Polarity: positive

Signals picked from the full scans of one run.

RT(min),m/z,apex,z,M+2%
17.65,469.920,7.7e1,-,-
17.66,938.763,5.9e1,-,-
17.66,498.898,1.7e2,-,-
17.67,226.950,3.6e2,1,-
17.67,734.782,6.8e1,-,-
17.67,673.891,6.7e1,-,-
17.67,809.859,6.2e1,-,-
17.67,1021.646,5.9e1,-,-
17.68,906.824,1.3e2,-,-
17.68,802.781,7.7e1,-,-
17.68,1178.770,6.7e1,-,-
17.68,877.838,6.1e1,-,-
17.69,430.910,2.8e2,-,-
17.69,702.859,2.0e2,-,-
17.69,802.793,7.6e1,-,-
17.69,596.592,6.4e1,-,-
17.69,870.764,5.7e1,-,-
17.70,634.874,1.7e2,-,-
17.70,838.833,1.5e2,1,-
17.70,1042.795,9.5e1,-,-
17.70,606.593,8.8e1,-,-
17.70,945.825,5.7e1,-,-
17.71,566.886,1.9e2,1,-
17.71,770.846,1.7e2,-,-
17.71,1110.786,7.2e1,-,-
17.71,741.871,6.5e1,-,-
17.72,974.803,1.1e2,-,-
17.72,673.884,6.0e1,-,-
17.72,554.555,5.9e1,-,-
17.73,362.925,1.6e2,-,-
17.73,265.962,1.3e2,-,-
17.73,650.641,7.9e1,-,-
17.73,690.674,6.2e1,-,-
17.73,401.937,5.7e1,-,-
17.74,634.866,1.6e2,-,-
17.74,608.607,9.8e1,-,-
17.74,469.921,8.2e1,-,-
17.74,605.896,7.4e1,-,-
17.74,666.679,5.7e1,-,-
17.74,688.656,5.7e1,-,-
17.75,638.645,6.6e1,-,-
17.75,602.556,6.0e1,-,-
17.77,620.599,9.7e1,-,-
17.77,648.632,8.0e1,-,-
17.77,576.540,6.2e1,-,-
17.77,594.587,9.6e1,-,-
17.77,636.631,8.5e1,1,-
17.78,632.600,7.4e1,-,-
17.78,674.641,6.0e1,-,-
17.80,103.956,1.2e2,-,-
17.81,490.812,6.3e2,-,-
17.81,144.981,3.9e2,-,-
17.82,149.954,2.3e2,-,-
17.82,102.031,9.0e1,-,-
17.82,190.979,6.6e1,-,-
17.83,299.887,1.5e2,-,-
17.83,151.952,1.3e2,-,-
17.83,153.951,1.1e2,-,-
17.83,156.989,7.1e1,-,-
17.83,272.885,7.1e1,-,-
17.83,117.961,6.6e1,-,-
17.83,137.966,6.3e1,-,-
17.83,182.967,2.6e2,-,-
17.83,243.884,2.6e2,-,-
17.83,270.886,9.7e1,-,-
17.84,223.989,1.0e2,-,-
17.86,282.909,1.2e2,-,-
17.88,241.881,5.0e2,1,17
17.88,313.814,8.4e1,-,-
17.88,213.888,1.1e2,-,-
17.88,341.808,7.6e1,-,-
17.88,253.905,7.5e1,-,-
17.89,258.886,1.8e2,-,-
17.89,131.930,6.6e1,-,-
17.91,186.957,1.5e2,-,-
17.92,158.960,4.4e2,-,-
17.92,171.990,5.8e1,-,-
17.94,110.017,2.1e2,-,-
17.94,128.952,1.7e2,-,-
17.94,111.979,1.1e2,-,-
17.94,171.994,6.7e1,-,-
17.94,159.967,6.4e1,-,-
17.95,159.965,5.7e1,-,-
17.97,154.989,1.7e2,1,-
17.99,130.966,2.7e2,-,-
18.00,147.968,6.0e1,-,-
18.01,234.947,1.3e2,-,-
18.02,193.921,1.1e2,-,-
18.05,114.967,6.8e1,-,-
18.06,111.972,8.6e1,-,-
18.06,142.962,6.8e1,-,-
18.09,113.961,6.0e2,-,-
18.09,334.869,6.4e1,-,-
18.12,287.885,6.3e1,-,-
18.14,159.968,6.0e1,-,-
18.16,141.956,5.7e2,-,-
18.19,246.860,9.6e1,-,-
18.21,246.863,1.1e2,-,-
18.28,142.961,7.2e1,-,-
